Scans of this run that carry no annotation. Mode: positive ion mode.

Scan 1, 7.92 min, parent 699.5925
strong (>30%): 361.270
medium (5-30%): 358.262 362.273 358.764 198.127 359.265 189.121

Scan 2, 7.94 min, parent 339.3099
strong (>30%): 109.100 95.085 107.084 145.101 121.101 133.101 93.069 113.060 131.084 91.054 147.115 135.116 105.068 119.084

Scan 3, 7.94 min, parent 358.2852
strong (>30%): 98.975 189.122 116.984 198.126 134.996
medium (5-30%): 109.101 95.084 321.276 107.086 133.101 153.006 147.113 135.115 151.148

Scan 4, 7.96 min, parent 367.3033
strong (>30%): 98.974 130.999 149.009 189.121 167.024 95.085 109.100 337.201 135.114 93.070 199.025 116.984
medium (5-30%): 189.023 183.030

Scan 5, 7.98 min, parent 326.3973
strong (>30%): 186.219
medium (5-30%): 184.199 187.226 109.102
weak (<5%): 84.957 97.047 192.070 193.042 233.235

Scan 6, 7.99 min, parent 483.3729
strong (>30%): 319.263 321.269
medium (5-30%): 481.326 320.256 481.371 188.068 480.321 161.108 130.067 317.262 155.085 285.187 173.138 140.986

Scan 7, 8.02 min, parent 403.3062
strong (>30%): 151.075
medium (5-30%): 191.106 152.079 205.124 177.090 123.080 188.111
weak (<5%): 105.072 150.065 192.112 133.972 386.286 387.287 161.127

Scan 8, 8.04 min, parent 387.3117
strong (>30%): 191.106 151.076
medium (5-30%): 205.119 192.110 177.092 173.099 175.113 176.081 135.079 163.111 109.101 119.084 178.091 181.049

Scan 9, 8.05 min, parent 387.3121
strong (>30%): 191.106 151.074
medium (5-30%): 177.089 205.119 192.108 175.108 163.112 176.081 329.200 189.125
weak (<5%): 173.094 165.089 111.042 135.081

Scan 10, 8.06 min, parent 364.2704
strong (>30%): 136.039 108.043
medium (5-30%): 346.238 154.049 137.045 211.208 164.035 95.083 110.059
weak (<5%): 347.235 138.055 234.109 145.098 206.078

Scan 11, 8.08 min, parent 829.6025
strong (>30%): 426.272 427.277
medium (5-30%): 428.276 377.268 184.069 277.216 173.095 484.293 462.223 461.215 574.312 151.076 172.049 575.326

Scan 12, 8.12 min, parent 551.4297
strong (>30%): 337.203
medium (5-30%): 149.011 338.206 167.020 319.193 263.237 374.259 131.000 197.119 374.757 393.226 355.216 337.271 245.225

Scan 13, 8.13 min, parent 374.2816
strong (>30%): 337.204
medium (5-30%): 319.194 149.011 338.205 167.022 355.211 131.000 95.083 263.237 320.195
weak (<5%): 109.101 360.218 133.098 121.101

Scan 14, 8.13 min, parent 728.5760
strong (>30%): 377.264 374.256 374.758
medium (5-30%): 337.203 375.254 197.119 378.267 243.141 206.124 393.229
weak (<5%): 337.271 263.235 338.205 319.193

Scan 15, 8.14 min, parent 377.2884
strong (>30%): 337.203 338.207 319.190
medium (5-30%): 167.020 149.010 339.205 341.195 109.099 320.197 130.998 223.046 96.085 263.240 135.118

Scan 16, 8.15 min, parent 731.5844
strong (>30%): 377.264
medium (5-30%): 378.267 374.256 374.758 375.254 337.203
weak (<5%): 197.118 379.271

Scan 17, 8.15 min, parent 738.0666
strong (>30%): 263.236 335.166 411.200 245.226 337.273
medium (5-30%): 409.197 413.200 264.240 412.206 313.093 175.148 243.016 257.031 336.168

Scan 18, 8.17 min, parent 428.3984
strong (>30%): 85.028 311.293 144.100 191.104
medium (5-30%): 151.075 369.292 177.092 337.201 205.124 165.091 149.093 370.298 109.101 267.270

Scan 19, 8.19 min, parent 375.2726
strong (>30%): 136.039 337.204 360.279 131.001
medium (5-30%): 149.008 355.209 98.978 351.208 167.023 207.018 349.206 135.033 153.043 191.000

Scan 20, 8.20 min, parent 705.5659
strong (>30%): 375.248
medium (5-30%): 377.264 376.254 353.264

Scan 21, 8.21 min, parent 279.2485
strong (>30%): 95.084 109.099 91.052 93.069 107.084 123.114 81.069
medium (5-30%): 121.102 135.114 131.086 105.070 133.101 119.085 145.104

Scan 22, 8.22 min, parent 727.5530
strong (>30%): 375.248
medium (5-30%): 376.251 377.263

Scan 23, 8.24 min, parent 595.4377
strong (>30%): 317.176 335.187
medium (5-30%): 336.189 318.179 165.092
weak (<5%): 159.100 297.208 315.212 358.201 353.195 337.184 593.428

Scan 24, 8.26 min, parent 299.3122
strong (>30%): 95.085 109.101
medium (5-30%): 123.118 81.070 93.060 97.097
weak (<5%): 107.086 105.067

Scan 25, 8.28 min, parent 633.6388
strong (>30%): 109.100 95.084 123.115 281.282 263.272 111.116 299.292 97.101 137.131
medium (5-30%): 125.131 151.148 282.284 81.069 264.274

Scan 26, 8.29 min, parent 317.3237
strong (>30%): 95.084 109.100
medium (5-30%): 81.069 123.115 97.099 93.068 96.089 110.102 79.052
weak (<5%): 82.071 111.117

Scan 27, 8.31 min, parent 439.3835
strong (>30%): 189.162 203.179 191.179 109.100 201.164
medium (5-30%): 205.195 147.116 135.115 119.084 175.146 149.128 163.146 177.162 107.083

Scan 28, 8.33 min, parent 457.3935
strong (>30%): 203.178 191.178
medium (5-30%): 189.161 204.181 249.183 147.117 436.279 437.283 163.146 205.192 192.182 149.130 217.194 95.085

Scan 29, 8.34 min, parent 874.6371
strong (>30%): 464.280 465.282
medium (5-30%): 357.279 466.279 339.266 340.269
weak (<5%): 208.066 821.545 375.245 321.259 126.018 358.283 175.145 201.166

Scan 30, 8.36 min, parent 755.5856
strong (>30%): 375.249 374.300 403.279
medium (5-30%): 376.252 375.302 401.262 404.283 399.245 400.249
weak (<5%): 377.257 376.308

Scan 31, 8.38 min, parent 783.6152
strong (>30%): 403.279
medium (5-30%): 404.282 401.263 374.300
weak (<5%): 405.287 343.259 433.252

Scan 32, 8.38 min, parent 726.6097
strong (>30%): 374.300 375.247
medium (5-30%): 375.303 376.251

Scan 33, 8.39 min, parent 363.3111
strong (>30%): 133.100 285.255 173.131 131.085 119.084 189.162 145.099 105.067 203.178 159.115 135.116 147.115 187.146 161.131

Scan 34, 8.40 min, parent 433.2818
strong (>30%): 373.232 151.074
medium (5-30%): 121.099 165.091 95.085 135.113 107.088 91.045 152.077 149.135 313.215 374.242 185.135 183.968

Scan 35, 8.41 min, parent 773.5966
strong (>30%): 403.278 393.258
medium (5-30%): 404.281 394.262 401.262
weak (<5%): 343.256 395.264

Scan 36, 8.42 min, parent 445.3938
strong (>30%): 165.090
medium (5-30%): 203.105 166.094 177.090 137.095
weak (<5%): 189.090 217.121

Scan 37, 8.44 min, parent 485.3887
strong (>30%): 321.275 114.089 227.034 165.091 225.035 105.063
medium (5-30%): 333.221 226.048 174.991 185.164 483.295 423.241 161.133 313.182

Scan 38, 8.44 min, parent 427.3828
strong (>30%): 165.090 203.105 189.090
medium (5-30%): 204.108 217.121 151.076 191.104 149.094 177.093 137.094 231.135 410.300 205.117 166.094

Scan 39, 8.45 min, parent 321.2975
strong (>30%): 113.059
medium (5-30%): 95.048 114.061 91.054 239.199 96.051 181.121 95.084 121.064 105.060
weak (<5%): 159.114 93.069 107.083 131.084

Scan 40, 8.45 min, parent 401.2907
strong (>30%): 133.972 247.934 397.966 399.310 289.944 353.946 93.071 116.971 135.046 117.953 373.952 333.938 235.041 187.145

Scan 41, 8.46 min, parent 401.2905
strong (>30%): 116.972 133.968 135.970 148.961 399.302 147.113 375.955 115.962 393.964 290.925 119.957 125.020 271.935 245.937

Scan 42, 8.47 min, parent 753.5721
strong (>30%): 401.264 375.248
medium (5-30%): 402.267 376.252 403.278
weak (<5%): 125.022

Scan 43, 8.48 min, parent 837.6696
strong (>30%): 485.354 486.357
medium (5-30%): 484.348 375.251 487.362 375.309
weak (<5%): 184.080 376.250 374.295 449.162 401.275 307.155 297.252 87.045

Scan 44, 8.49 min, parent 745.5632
strong (>30%): 375.248 393.259
medium (5-30%): 376.250 394.263
weak (<5%): 377.252

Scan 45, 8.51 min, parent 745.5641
strong (>30%): 375.247 393.258
medium (5-30%): 394.262 376.252
weak (<5%): 125.020 395.263

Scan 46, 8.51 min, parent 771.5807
strong (>30%): 393.258 401.264 403.277
medium (5-30%): 394.260 402.266 404.280
weak (<5%): 333.237

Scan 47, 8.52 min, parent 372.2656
strong (>30%): 95.084 109.100 113.059 93.068 293.246 135.112 349.206
medium (5-30%): 121.100 95.049 137.134 125.020 98.975 96.087 151.146

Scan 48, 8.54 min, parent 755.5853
strong (>30%): 375.247 403.278
medium (5-30%): 376.252 404.282
weak (<5%): 401.259 377.252 405.287 125.019

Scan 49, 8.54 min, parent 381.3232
strong (>30%): 145.099 131.085 159.118 119.084 133.102 91.054 121.099 173.132 105.068 95.085 107.084 135.116 93.069 147.112

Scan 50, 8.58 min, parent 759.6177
strong (>30%): 403.279 379.279
medium (5-30%): 404.284 401.264 405.287 402.269 380.285

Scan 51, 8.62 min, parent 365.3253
strong (>30%): 121.101 95.083 107.084 93.068 109.101 135.115 119.083 105.069 149.129 81.068
medium (5-30%): 147.116 91.053 133.099 161.133

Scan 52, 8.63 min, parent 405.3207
strong (>30%): 136.039 403.276 153.040 152.076 174.049 149.129

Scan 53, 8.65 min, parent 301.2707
strong (>30%): 95.049 105.067 95.083 91.053
medium (5-30%): 131.084 119.085 121.065 107.083 129.070 145.100 143.085 115.053 157.101 173.132

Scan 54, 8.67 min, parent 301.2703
strong (>30%): 95.048
medium (5-30%): 91.053 105.070 107.049 93.068 131.084 117.068 107.084 147.118 95.084 133.101 143.086 121.063 119.085

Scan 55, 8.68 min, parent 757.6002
strong (>30%): 401.263
medium (5-30%): 379.279 402.266 398.257 398.756 380.283
weak (<5%): 301.249 375.220 403.268 417.227

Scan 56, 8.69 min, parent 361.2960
strong (>30%): 95.048
medium (5-30%): 107.048 91.053 95.084 105.069 107.084 121.064 93.069 131.084 117.068 135.080 143.085 109.100 145.099

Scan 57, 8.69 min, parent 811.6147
strong (>30%): 433.290
medium (5-30%): 434.292 401.262
weak (<5%): 402.267 435.296

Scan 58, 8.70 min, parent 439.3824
strong (>30%): 203.179 189.163 191.178
medium (5-30%): 201.162 147.115 149.132 135.116 205.195 119.084 133.099 109.100 161.131 163.149 175.146

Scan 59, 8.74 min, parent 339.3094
strong (>30%): 95.084 109.100 135.115
medium (5-30%): 123.115 81.067 121.097 93.068 107.084 176.157 175.143 97.097 105.070 149.130 311.185

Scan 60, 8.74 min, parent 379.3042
strong (>30%): 113.060 147.111 131.082 135.117 105.069 119.075 177.130 311.196
medium (5-30%): 181.045 91.060

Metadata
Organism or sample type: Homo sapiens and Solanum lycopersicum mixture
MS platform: maXis
Study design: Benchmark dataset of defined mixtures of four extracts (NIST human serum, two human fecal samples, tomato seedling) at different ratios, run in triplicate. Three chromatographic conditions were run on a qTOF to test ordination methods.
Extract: 70/30 methanol/water, SPE Oasis HLB
Serum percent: 25
Material: mixture of human serum (NIST SRM 1950), human fecal extracts and tomato seedling extract
Study: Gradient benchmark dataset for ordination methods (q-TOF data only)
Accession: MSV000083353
